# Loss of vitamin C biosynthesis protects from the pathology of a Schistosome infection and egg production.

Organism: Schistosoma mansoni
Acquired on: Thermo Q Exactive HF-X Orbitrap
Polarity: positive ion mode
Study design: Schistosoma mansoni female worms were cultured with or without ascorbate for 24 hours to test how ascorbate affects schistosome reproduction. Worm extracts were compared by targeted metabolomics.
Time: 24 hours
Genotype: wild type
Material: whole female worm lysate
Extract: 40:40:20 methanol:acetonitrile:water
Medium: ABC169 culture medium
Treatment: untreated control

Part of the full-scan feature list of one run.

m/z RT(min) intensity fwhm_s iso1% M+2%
250.050 2.84 8.2e5 47 - -
189.123 2.84 7.2e5 18 - -
257.100 2.84 6.5e5 8 - -
233.149 2.84 5.1e5 29 - -
209.091 2.84 3.9e5 9 - -
158.153 2.84 3.7e5 27 - -
226.118 2.84 3.5e5 7 - -
117.102 2.84 3.2e5 10 - -
423.430 2.84 2.4e5 6 - -
81.988 2.84 2.3e5 20 - -
306.127 2.84 1.9e5 15 - -
804.548 2.84 1.9e5 15 - -
149.023 2.85 2.7e5 10 - -
89.079 2.87 2.4e5 11 - -
150.112 2.89 1.7e6 32 - -
239.105 2.89 1.3e6 48 - -
220.117 2.89 8.4e5 47 - -
832.581 2.89 5.4e5 12 - -
431.245 2.89 4.5e5 28 - -
446.205 2.89 3.7e5 12 - -
209.103 2.89 2.4e5 9 - -
590.422 2.89 2.3e5 8 - -
117.749 2.91 8.5e5 11 - -
118.425 2.91 7.7e5 9 - -
285.134 2.91 3.1e5 14 - -
213.123 2.91 2.4e5 12 - -
207.123 2.91 2.2e5 8 - -
117.034 2.93 3.5e5 23 - -
156.933 2.93 2.5e5 7 - -
830.564 2.93 1.6e5 8 - -
168.065 2.95 1.8e6 22 - -
150.055 2.95 9.3e5 16 - -
219.133 2.95 8.2e5 39 - -
162.112 2.95 7.9e5 12 - -
344.159 2.95 4.2e5 33 - -
423.181 2.95 3.1e5 17 - -
72.081 2.95 2.9e5 15 - -
837.617 2.97 4.4e5 41 - -
170.081 2.97 3.1e5 10 - -
735.569 2.97 3.0e5 8 - -
796.582 2.97 2.8e5 19 - -
354.284 2.97 2.1e5 15 - -
179.125 2.99 3.5e5 8 - -
122.081 3.01 1.2e6 42 - -
226.118 3.01 2.3e5 10 - -
79.990 3.02 2.7e6 36 - -
105.042 3.02 1.6e6 25 - -
118.094 3.02 1.4e6 8 - -
127.123 3.02 9.7e5 17 - -
234.076 3.02 9.5e5 45 - -
118.440 3.02 2.5e5 9 - -
117.734 3.02 2.1e5 9 - -
641.448 3.08 3.2e5 10 - -
213.098 3.10 1.1e6 43 - -
118.075 3.10 1.1e6 10 - -
229.154 3.10 3.8e5 8 - -
212.101 3.10 3.7e5 10 - -
195.076 3.12 8.2e5 17 - -
74.097 3.12 4.5e5 11 - -
100.112 3.12 3.3e5 32 - -
77.875 3.12 1.9e5 22 - -
305.123 3.14 1.1e6 15 20 -
789.617 3.14 5.3e5 36 - -
122.081 3.14 5.2e5 11 - -
215.255 3.14 4.8e5 14 - -
637.303 3.14 4.5e5 23 - -
270.315 3.14 4.1e5 10 - -
300.470 3.14 3.6e5 28 - -
768.551 3.14 2.2e5 14 - -
283.281 3.14 2.1e5 15 - -
77.863 3.14 1.9e5 28 - -
812.609 3.16 3.7e5 36 - -
414.999 3.16 3.0e5 22 - -
357.058 3.16 2.8e5 18 - -
215.138 3.16 2.5e5 9 - -
76.039 3.16 1.5e5 11 - -
117.102 3.18 3.0e5 17 - -
361.273 3.18 1.7e5 6 - -
119.152 3.19 4.2e5 37 - -
116.107 3.19 3.1e5 31 - -
546.399 3.19 2.4e5 11 - -
306.306 3.19 2.1e5 9 - -
212.102 3.21 7.7e5 20 - -
179.125 3.21 3.3e5 31 - -
263.095 3.21 2.4e5 22 - -
508.338 3.21 2.2e5 10 - -
300.472 3.21 2.0e5 9 - -
221.671 3.23 3.9e5 20 - -
284.293 3.23 3.3e5 15 - -
169.133 3.23 2.5e5 16 - -
204.123 3.23 1.7e5 7 - -
762.588 3.23 1.7e5 6 - -
209.103 3.23 1.5e5 16 - -
354.078 3.25 5.5e5 23 - -
225.382 3.25 4.9e5 23 - -
125.071 3.25 4.1e5 18 - -
195.087 3.27 2.8e5 17 - -
147.076 3.27 2.7e5 10 - -
189.073 3.27 2.2e5 15 - -
804.548 3.27 1.5e5 15 - -
221.169 3.29 9.1e5 12 - -
118.122 3.29 8.7e5 6 - -
346.330 3.29 6.8e5 12 - -
186.221 3.29 4.3e5 7 - -
214.179 3.29 2.1e5 12 - -
84.044 3.29 2.1e5 27 - -
212.237 3.29 1.7e5 8 - -
258.169 3.29 1.6e5 10 - -
602.336 3.31 7.9e5 19 - -
302.304 3.31 7.9e5 18 - -
225.380 3.31 6.4e5 14 - -
273.297 3.31 4.7e5 24 - -
565.311 3.31 4.5e5 14 - -
246.205 3.31 2.5e5 17 - -
76.039 3.31 2.3e5 12 - -
585.338 3.31 2.1e5 17 - -
248.058 3.31 1.6e5 30 - -
214.099 3.31 1.6e5 15 - -
236.162 3.31 1.5e5 9 - -
587.352 3.33 8.7e5 16 - -
334.337 3.33 2.2e5 10 - -
329.173 3.35 1.2e6 37 - -
639.287 3.35 9.0e5 16 36 -
91.054 3.35 6.4e5 27 - -
119.152 3.35 3.6e5 14 - -
423.181 3.35 2.5e5 11 - -
463.146 3.35 1.8e5 27 - -
573.302 3.35 1.7e5 15 - -
458.346 3.35 1.5e5 8 - -
235.232 3.35 1.5e5 15 - -
178.122 3.37 2.4e6 75 - -
118.092 3.37 1.6e6 6 - -
623.314 3.37 1.6e6 12 31 -
123.116 3.37 4.7e5 11 - -
439.290 3.37 3.6e5 13 - -
502.371 3.37 3.1e5 28 - -
226.179 3.37 3.0e5 31 - -
441.331 3.37 3.0e5 22 - -
609.337 3.37 2.8e5 8 - -
351.155 3.37 2.3e5 11 - -
262.201 3.37 2.3e5 9 - -
560.327 3.37 2.0e5 13 - -
223.063 3.37 1.5e5 26 - -
188.070 3.38 1.5e6 17 - -
98.984 3.38 2.5e5 16 - -
346.309 3.38 2.5e5 14 - -
75.100 3.38 1.8e5 6 - -
247.166 3.40 1.4e6 25 17 -
118.095 3.40 7.8e5 29 - -
303.198 3.40 3.0e5 21 - -
581.306 3.40 2.1e5 11 - -
158.040 3.42 4.8e5 6 - -
212.102 3.42 2.8e5 8 - -
588.356 3.42 2.7e5 15 - -
269.106 3.42 2.4e5 21 - -
298.309 3.42 2.1e5 13 - -
208.169 3.42 1.8e5 9 - -
419.314 3.42 1.8e5 15 - -
99.055 3.44 9.0e5 73 - -
555.291 3.44 4.1e5 14 - -
74.097 3.44 4.0e5 15 - -
83.061 3.44 3.3e5 17 - -
256.299 3.44 2.9e5 25 - -
253.190 3.44 2.8e5 13 - -
122.081 3.44 2.5e5 7 - -
313.272 3.44 2.3e5 16 - -
81.070 3.44 2.0e5 20 - -
300.470 3.44 1.9e5 14 - -
194.117 3.44 1.2e5 10 - -
559.323 3.46 8.2e5 16 - -
354.284 3.46 2.0e5 31 - -
158.153 3.46 1.5e5 33 - -
389.263 3.46 1.4e5 10 - -
302.195 3.48 1.3e6 23 - -
80.049 3.48 1.5e5 13 - -
117.102 3.48 1.4e5 10 - -
78.956 3.50 1.8e5 32 - -
526.312 3.52 3.0e5 6 - -
361.341 3.52 1.9e5 9 - -
144.927 3.52 1.3e5 18 - -
787.604 3.52 1.2e5 6 - -
136.021 3.54 1.8e5 15 - -
391.282 3.54 1.3e5 15 - -
450.289 3.56 7.9e5 38 45 -
369.382 3.56 1.3e5 13 - -
114.073 3.56 1.3e5 7 - -
318.299 3.57 4.2e5 17 - -
355.069 3.57 1.7e5 7 - -
359.073 3.57 1.3e5 10 - -
100.075 3.57 1.3e5 8 - -
419.273 3.57 1.2e5 9 - -
431.245 3.57 9.7e4 10 - -
415.351 3.59 2.4e5 8 - -
242.283 3.59 1.9e5 19 - -
138.091 3.59 1.0e5 8 - -
401.336 3.61 1.6e5 8 - -
553.334 3.61 1.0e5 10 - -
654.328 3.63 1.7e5 21 - -
111.055 3.63 1.4e5 14 - -
550.384 3.63 9.0e4 8 - -
